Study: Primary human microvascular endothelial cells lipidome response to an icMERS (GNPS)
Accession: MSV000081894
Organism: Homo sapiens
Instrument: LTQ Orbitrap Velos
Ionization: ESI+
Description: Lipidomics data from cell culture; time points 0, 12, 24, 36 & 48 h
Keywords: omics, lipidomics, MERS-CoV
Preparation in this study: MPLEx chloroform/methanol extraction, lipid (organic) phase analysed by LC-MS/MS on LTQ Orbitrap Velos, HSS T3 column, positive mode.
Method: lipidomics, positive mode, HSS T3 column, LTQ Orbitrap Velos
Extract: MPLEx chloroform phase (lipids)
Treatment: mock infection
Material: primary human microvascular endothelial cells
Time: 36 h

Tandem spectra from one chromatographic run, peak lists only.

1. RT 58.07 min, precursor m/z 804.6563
- 95.085 = 23
- 120.966 = 20
- 125.000 = 66
- 127.004 = 23
- 146.981 = 29
- 184.073 = 999
- 185.077 = 326
- 186.077 = 295
- 187.081 = 69
- 663.524 = 26

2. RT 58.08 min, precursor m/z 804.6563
- 184.043 = 102
- 185.074 = 48
- 186.061 = 35
- 391.259 = 23
- 416.343 = 37
- 417.427 = 32
- 418.303 = 31
- 442.346 = 21
- 443.397 = 36
- 444.350 = 62
- 605.641 = 84
- 619.589 = 999
- 620.340 = 31
- 635.630 = 32
- 663.598 = 492
- 664.574 = 27
- 745.594 = 100
- 746.636 = 154
- 761.610 = 66
- 769.738 = 26
- 786.704 = 89
- 787.740 = 52

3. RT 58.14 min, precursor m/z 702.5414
- 313.255 = 176
- 339.293 = 168
- 364.262 = 678
- 390.265 = 999
- 390.974 = 25
- 561.519 = 21
- 684.533 = 244

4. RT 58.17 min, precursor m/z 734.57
- 184.063 = 999
- 266.286 = 236
- 591.613 = 47
- 592.611 = 67
- 593.598 = 538

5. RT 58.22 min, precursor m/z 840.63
- 184.083 = 406
- 185.042 = 101
- 186.081 = 34
- 655.587 = 999

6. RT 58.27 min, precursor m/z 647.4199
- 423.171 = 65
- 479.233 = 405
- 535.296 = 820
- 591.359 = 999
- 647.421 = 655

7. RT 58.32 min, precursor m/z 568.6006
- 296.331 = 39
- 300.326 = 6
- 312.326 = 36
- 550.592 = 56
- 551.595 = 11
- 568.601 = 999

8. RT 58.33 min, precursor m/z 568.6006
- 532.680 = 76
- 550.659 = 999
- 551.672 = 484

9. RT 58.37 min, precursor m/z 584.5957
- 284.295 = 139
- 296.331 = 757
- 299.318 = 166
- 310.310 = 69
- 328.321 = 77
- 394.441 = 115
- 408.456 = 208
- 422.472 = 98
- 436.488 = 77
- 440.446 = 301
- 450.504 = 64
- 454.461 = 435
- 464.519 = 94
- 468.477 = 384
- 482.492 = 392
- 496.508 = 371
- 510.524 = 387
- 524.539 = 339
- 538.555 = 293
- 552.570 = 72
- 566.587 = 342
- 584.597 = 999

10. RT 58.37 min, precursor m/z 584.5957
- 242.296 = 25
- 256.236 = 33
- 270.312 = 39
- 284.327 = 96
- 299.349 = 80
- 312.362 = 45
- 328.394 = 29
- 440.537 = 123
- 454.542 = 176
- 466.676 = 27
- 468.563 = 155
- 482.572 = 157
- 496.590 = 149
- 506.734 = 34
- 510.612 = 164
- 522.674 = 42
- 524.640 = 141
- 529.539 = 48
- 538.652 = 121
- 548.694 = 34
- 566.693 = 999
- 567.575 = 32

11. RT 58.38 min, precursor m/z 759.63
- 184.084 = 999
- 294.355 = 28
- 617.856 = 94
- 618.612 = 895
- 741.734 = 175

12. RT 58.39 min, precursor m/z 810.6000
- 184.042 = 999
- 185.126 = 24
- 440.504 = 70
- 668.687 = 62
- 669.630 = 204
- 750.571 = 70
- 751.591 = 75
- 752.675 = 151

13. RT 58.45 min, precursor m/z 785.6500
- 184.043 = 999
- 725.602 = 116
- 726.549 = 162
- 767.704 = 152

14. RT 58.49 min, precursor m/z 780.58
- 389.359 = 176
- 390.339 = 924
- 391.309 = 999
- 392.279 = 448
- 393.247 = 31
- 394.284 = 31
- 639.576 = 380
- 761.688 = 38
- 762.635 = 260

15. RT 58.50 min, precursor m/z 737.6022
- 184.056 = 45
- 198.156 = 126
- 283.316 = 93
- 316.212 = 105
- 337.387 = 35
- 340.372 = 999
- 366.356 = 92
- 406.409 = 23
- 422.417 = 105
- 481.402 = 905
- 540.473 = 355
- 662.625 = 728
- 705.705 = 40

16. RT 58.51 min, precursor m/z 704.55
- 184.104 = 36
- 313.285 = 61
- 314.287 = 81
- 315.276 = 51
- 339.332 = 128
- 340.293 = 203
- 341.311 = 121
- 364.284 = 570
- 365.259 = 796
- 366.253 = 445
- 390.283 = 300
- 391.292 = 497
- 392.292 = 341
- 393.397 = 23
- 563.551 = 999
- 685.606 = 33
- 686.584 = 442

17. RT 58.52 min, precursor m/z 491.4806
- 95.085 = 622
- 97.101 = 265
- 109.064 = 166
- 109.101 = 918
- 111.116 = 228
- 113.059 = 999
- 121.101 = 157
- 123.080 = 341
- 123.117 = 835
- 127.075 = 245
- 135.117 = 128
- 137.096 = 360
- 137.132 = 624
- 141.091 = 161
- 151.111 = 235
- 151.148 = 525
- 155.106 = 273
- 165.127 = 182
- 165.163 = 208
- 179.143 = 199
- 179.179 = 156
- 193.158 = 122

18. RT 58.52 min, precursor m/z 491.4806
- 197.161 = 96
- 211.186 = 113
- 221.209 = 77
- 225.180 = 139
- 239.193 = 143
- 253.245 = 161
- 267.210 = 187
- 281.249 = 228
- 295.341 = 214
- 309.271 = 239
- 323.312 = 234
- 337.300 = 204
- 351.351 = 209
- 365.347 = 224
- 379.356 = 139
- 393.352 = 138
- 407.390 = 233
- 421.437 = 128
- 435.424 = 125
- 445.496 = 115
- 473.502 = 999
- 474.419 = 201

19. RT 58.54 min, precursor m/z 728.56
- 339.293 = 189
- 364.273 = 30
- 365.249 = 33
- 390.267 = 999
- 587.528 = 113
- 710.552 = 143

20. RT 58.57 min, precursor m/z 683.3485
- 291.298 = 138
- 309.292 = 717
- 340.001 = 235
- 552.748 = 25
- 627.614 = 124
- 664.848 = 80
- 666.229 = 999

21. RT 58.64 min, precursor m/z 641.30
- 237.225 = 31
- 267.253 = 367
- 283.284 = 82
- 284.329 = 37
- 339.900 = 180
- 341.294 = 80
- 353.438 = 45
- 419.293 = 28
- 457.369 = 27
- 459.419 = 68
- 513.477 = 88
- 515.616 = 51
- 524.737 = 56
- 529.511 = 81
- 539.487 = 82
- 567.455 = 96
- 583.569 = 28
- 585.417 = 814
- 605.694 = 44
- 622.924 = 359
- 623.644 = 999
- 624.350 = 853

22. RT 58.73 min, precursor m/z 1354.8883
- 566.586 = 126
- 567.598 = 86
- 771.709 = 43
- 786.530 = 30
- 787.599 = 52
- 788.691 = 999
- 789.675 = 681

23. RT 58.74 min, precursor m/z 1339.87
- 311.342 = 38
- 552.744 = 34
- 566.760 = 33
- 567.658 = 32
- 630.717 = 27
- 649.705 = 41
- 772.661 = 999
- 773.708 = 236
- 774.760 = 168
- 788.646 = 639
- 801.007 = 30
- 956.920 = 28
- 973.629 = 38
- 974.742 = 21
- 1117.899 = 31
- 1118.854 = 63
- 1136.915 = 59
- 1321.980 = 87

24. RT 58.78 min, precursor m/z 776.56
- 184.056 = 40
- 294.303 = 24
- 385.281 = 312
- 390.323 = 20
- 392.262 = 999
- 392.927 = 23
- 591.571 = 27
- 635.564 = 35
- 732.563 = 30
- 733.599 = 21
- 758.578 = 162

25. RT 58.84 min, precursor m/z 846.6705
- 184.047 = 322
- 659.773 = 26
- 660.769 = 73
- 661.693 = 407
- 705.675 = 999
- 787.415 = 136
- 788.719 = 412
- 828.786 = 33
- 829.758 = 34

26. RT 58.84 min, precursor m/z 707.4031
- 184.085 = 87
- 322.025 = 352
- 333.391 = 278
- 351.364 = 999
- 357.113 = 21
- 566.620 = 73
- 651.603 = 30
- 662.569 = 35
- 688.539 = 31
- 689.738 = 186
- 690.447 = 621

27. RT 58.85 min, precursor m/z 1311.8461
- 524.640 = 52
- 566.664 = 221
- 604.694 = 65
- 744.511 = 43
- 746.658 = 999
- 760.730 = 34
- 762.857 = 32
- 772.815 = 219
- 774.628 = 31
- 787.693 = 28
- 788.737 = 795
- 796.657 = 35
- 872.715 = 56
- 928.836 = 63
- 947.005 = 59
- 971.620 = 55
- 1026.246 = 26
- 1090.925 = 53
- 1108.660 = 74
- 1149.887 = 50
- 1293.953 = 60
- 1294.936 = 34

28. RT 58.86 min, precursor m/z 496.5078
- 123.114 = 71
- 339.328 = 23
- 440.405 = 32
- 443.490 = 83
- 461.485 = 999
- 479.541 = 486

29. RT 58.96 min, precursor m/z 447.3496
- 85.107 = 238
- 99.072 = 208
- 141.128 = 801
- 149.012 = 63
- 289.050 = 999
- 307.168 = 348
- 429.452 = 43

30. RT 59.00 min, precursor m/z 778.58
- 294.752 = 31
- 392.358 = 999
- 393.253 = 47
- 415.431 = 48
- 418.323 = 458
- 419.224 = 29
- 637.595 = 196
- 760.627 = 222
- 761.589 = 26

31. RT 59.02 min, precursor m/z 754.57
- 361.348 = 142
- 362.342 = 241
- 363.326 = 150
- 390.337 = 30
- 392.358 = 650
- 393.367 = 999
- 394.346 = 557
- 613.672 = 164
- 735.882 = 61
- 736.695 = 436

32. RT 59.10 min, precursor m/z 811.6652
- 184.068 = 999
- 185.098 = 79
- 752.634 = 100
- 753.637 = 43
- 793.776 = 71
- 794.793 = 136

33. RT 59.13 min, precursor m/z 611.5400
- 149.045 = 105
- 221.084 = 235
- 222.085 = 127
- 239.095 = 69
- 240.095 = 37
- 266.998 = 37
- 281.051 = 124
- 282.051 = 100
- 285.009 = 75
- 286.009 = 63
- 299.061 = 90
- 300.062 = 71
- 307.299 = 78
- 355.070 = 688
- 356.070 = 999
- 400.984 = 56
- 401.984 = 108
- 415.036 = 57
- 416.036 = 119
- 490.055 = 56
- 555.396 = 47
- 611.536 = 54

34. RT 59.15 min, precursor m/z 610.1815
- 147.065 = 43
- 149.045 = 147
- 221.084 = 308
- 225.043 = 23
- 239.094 = 95
- 266.999 = 116
- 281.051 = 191
- 285.009 = 204
- 299.061 = 143
- 326.965 = 27
- 344.976 = 35
- 355.069 = 999
- 400.984 = 150
- 415.036 = 110
- 418.994 = 45
- 489.054 = 23

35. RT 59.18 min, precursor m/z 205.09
- 135.134 = 40
- 136.161 = 38
- 149.083 = 999
- 163.175 = 123
- 164.184 = 61
- 187.190 = 144
- 196.040 = 22

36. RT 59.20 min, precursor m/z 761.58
- 124.999 = 36
- 184.073 = 999
- 185.077 = 127
- 266.284 = 23
- 294.315 = 415
- 295.318 = 274
- 320.330 = 111
- 321.334 = 87
- 761.571 = 52

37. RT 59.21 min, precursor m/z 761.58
- 184.062 = 999
- 185.048 = 106
- 294.344 = 106
- 295.336 = 42
- 320.367 = 32

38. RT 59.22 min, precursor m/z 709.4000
- 321.988 = 108
- 322.986 = 74
- 324.093 = 112
- 333.361 = 161
- 334.400 = 40
- 351.354 = 511
- 352.377 = 242
- 653.526 = 85
- 663.523 = 21
- 664.603 = 206
- 673.808 = 23
- 690.945 = 85
- 692.320 = 999
- 693.062 = 25

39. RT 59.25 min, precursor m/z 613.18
- 149.045 = 302
- 221.084 = 371
- 222.084 = 272
- 223.081 = 279
- 264.268 = 136
- 266.998 = 137
- 281.050 = 155
- 282.051 = 211
- 283.048 = 204
- 284.049 = 120
- 285.009 = 235
- 286.009 = 207
- 287.005 = 206
- 288.005 = 166
- 301.058 = 136
- 355.069 = 376
- 356.070 = 873
- 357.067 = 893
- 358.067 = 999
- 402.983 = 147
- 403.982 = 277
- 418.035 = 157

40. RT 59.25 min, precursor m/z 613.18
- 221.134 = 42
- 222.075 = 46
- 223.173 = 21
- 264.294 = 42
- 281.073 = 26
- 282.190 = 37
- 283.081 = 46
- 284.165 = 41
- 355.141 = 353
- 356.126 = 750
- 357.132 = 949
- 358.078 = 999
- 359.157 = 32
- 371.196 = 22
- 372.152 = 43
- 373.163 = 70
- 374.099 = 48
- 556.555 = 31
- 580.229 = 155
- 595.016 = 28
- 596.085 = 112

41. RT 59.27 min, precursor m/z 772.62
- 184.097 = 323
- 629.680 = 79
- 630.872 = 197
- 631.653 = 999
- 632.253 = 29

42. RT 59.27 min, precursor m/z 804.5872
- 91.054 = 98
- 93.070 = 106
- 95.085 = 116
- 105.070 = 88
- 107.085 = 77
- 109.101 = 66
- 117.070 = 57
- 119.085 = 99
- 121.101 = 93
- 131.085 = 88
- 133.101 = 89
- 135.117 = 62
- 145.101 = 60
- 147.117 = 53
- 184.073 = 121
- 292.299 = 63
- 320.331 = 137
- 387.289 = 999
- 389.305 = 111
- 390.276 = 104
- 415.320 = 290
- 418.308 = 210

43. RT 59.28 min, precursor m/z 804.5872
- 387.308 = 330
- 389.456 = 39
- 390.291 = 446
- 415.335 = 169
- 416.355 = 100
- 418.297 = 999
- 418.948 = 32
- 444.300 = 94
- 510.270 = 20
- 619.613 = 65
- 663.571 = 120
- 746.595 = 34
- 786.615 = 232

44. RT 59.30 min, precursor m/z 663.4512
- 439.202 = 135
- 495.265 = 999
- 551.328 = 772
- 607.390 = 221

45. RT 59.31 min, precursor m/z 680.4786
- 190.114 = 20
- 208.180 = 22
- 241.106 = 22
- 399.285 = 25
- 533.466 = 30
- 549.822 = 36
- 561.700 = 53
- 567.496 = 33
- 578.715 = 29
- 590.650 = 42
- 606.376 = 30
- 617.474 = 66
- 623.564 = 161
- 624.505 = 377
- 625.295 = 21
- 645.723 = 25
- 652.770 = 31
- 662.684 = 330
- 663.519 = 999

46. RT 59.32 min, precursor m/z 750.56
- 184.065 = 200
- 185.111 = 51
- 361.357 = 201
- 364.273 = 481
- 387.345 = 176
- 390.255 = 859
- 392.390 = 92
- 565.613 = 59
- 606.681 = 127
- 607.577 = 340
- 608.582 = 326
- 609.583 = 999
- 651.607 = 66
- 652.603 = 82
- 663.577 = 380
- 664.495 = 91
- 690.203 = 27
- 692.645 = 33
- 707.555 = 283
- 715.663 = 33
- 732.615 = 190
- 733.672 = 74

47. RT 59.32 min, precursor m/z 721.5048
- 184.104 = 860
- 185.107 = 128
- 451.523 = 37
- 465.462 = 25
- 483.545 = 33
- 579.596 = 76
- 580.657 = 370
- 581.612 = 999
- 607.555 = 31
- 663.524 = 451
- 664.565 = 22
- 665.627 = 29
- 703.881 = 31
- 704.724 = 81
- 705.640 = 69

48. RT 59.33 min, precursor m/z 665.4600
- 552.409 = 57
- 553.342 = 117
- 608.592 = 302
- 609.428 = 999
- 610.162 = 25

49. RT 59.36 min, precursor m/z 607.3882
- 383.140 = 60
- 439.202 = 368
- 495.265 = 999
- 551.328 = 176

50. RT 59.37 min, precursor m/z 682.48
- 145.166 = 63
- 341.391 = 69
- 376.127 = 63
- 383.355 = 118
- 402.376 = 76
- 409.384 = 159
- 411.406 = 132
- 437.457 = 58
- 461.459 = 60
- 492.552 = 66
- 549.582 = 130
- 581.793 = 101
- 623.110 = 65
- 624.644 = 97
- 625.426 = 149
- 626.686 = 256
- 627.481 = 116
- 637.746 = 53
- 647.864 = 139
- 650.705 = 107
- 664.695 = 482
- 665.621 = 999

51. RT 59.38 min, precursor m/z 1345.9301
- 290.343 = 26
- 366.041 = 37
- 638.672 = 301
- 656.681 = 716
- 657.543 = 22
- 681.691 = 23
- 762.350 = 119
- 762.997 = 107
- 789.808 = 20
- 794.454 = 22
- 800.899 = 38
- 818.522 = 79
- 859.790 = 26
- 980.920 = 459
- 1125.070 = 25
- 1142.906 = 999
- 1183.929 = 48
- 1328.997 = 30

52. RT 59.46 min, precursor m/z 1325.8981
- 383.177 = 21
- 439.190 = 52
- 495.279 = 256
- 551.306 = 226
- 607.364 = 322
- 663.459 = 999

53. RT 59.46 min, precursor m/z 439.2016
- 327.078 = 999
- 328.081 = 65
- 383.140 = 959
- 384.143 = 75
- 439.203 = 342

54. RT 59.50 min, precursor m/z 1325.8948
- 383.181 = 25
- 384.233 = 26
- 439.266 = 77
- 440.290 = 57
- 495.281 = 222
- 496.329 = 260
- 497.380 = 95
- 551.396 = 204
- 552.366 = 247
- 553.358 = 84
- 607.464 = 243
- 608.451 = 363
- 609.524 = 134
- 663.571 = 556
- 664.531 = 999
- 665.554 = 511

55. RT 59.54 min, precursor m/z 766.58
- 95.085 = 22
- 102.127 = 177
- 103.131 = 51
- 121.101 = 30
- 184.073 = 125
- 280.299 = 43
- 361.273 = 66
- 363.289 = 22
- 377.304 = 43
- 378.276 = 183
- 389.304 = 999
- 403.320 = 21

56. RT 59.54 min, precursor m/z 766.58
- 280.344 = 31
- 361.396 = 27
- 364.303 = 24
- 378.293 = 999
- 378.899 = 27
- 389.345 = 413
- 390.330 = 49
- 404.352 = 36
- 406.330 = 136
- 625.617 = 65
- 748.701 = 195

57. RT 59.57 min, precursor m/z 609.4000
- 440.207 = 67
- 441.210 = 80
- 495.264 = 58
- 496.268 = 489
- 497.271 = 999
- 552.331 = 135
- 553.334 = 747
- 609.396 = 147

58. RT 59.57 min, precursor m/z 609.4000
- 355.105 = 378
- 371.123 = 22
- 496.333 = 33
- 497.346 = 67
- 552.446 = 229
- 553.390 = 999

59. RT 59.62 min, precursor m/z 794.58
- 132.138 = 267
- 164.008 = 56
- 184.073 = 999
- 631.562 = 35
- 653.548 = 265
- 751.519 = 29

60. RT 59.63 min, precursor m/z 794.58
- 184.025 = 210
- 404.218 = 58
- 405.371 = 64
- 406.378 = 28
- 607.650 = 26
- 609.633 = 50
- 613.666 = 33
- 631.755 = 22
- 653.548 = 999
- 654.171 = 22
- 734.674 = 20
- 735.617 = 49
- 750.607 = 33
- 751.537 = 158

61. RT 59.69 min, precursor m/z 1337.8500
- 387.962 = 95
- 631.135 = 168
- 736.625 = 131
- 800.862 = 289
- 939.582 = 381
- 954.578 = 999
- 973.006 = 148
- 1116.943 = 732
- 1133.813 = 473
- 1134.925 = 830
- 1175.985 = 334
- 1278.112 = 361
- 1293.790 = 660
- 1302.988 = 104
- 1320.021 = 809

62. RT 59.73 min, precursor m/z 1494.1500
- 605.640 = 552
- 606.617 = 999
- 607.621 = 421
- 746.654 = 463
- 747.676 = 606
- 748.652 = 323
- 1494.157 = 40

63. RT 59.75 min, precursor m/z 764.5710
- 184.086 = 999
- 185.091 = 298
- 186.155 = 49
- 236.208 = 22
- 264.308 = 52
- 361.300 = 33
- 378.352 = 43
- 404.423 = 154
- 579.040 = 71
- 579.679 = 730
- 580.444 = 29
- 584.686 = 56
- 641.772 = 21
- 663.547 = 118
- 746.663 = 52
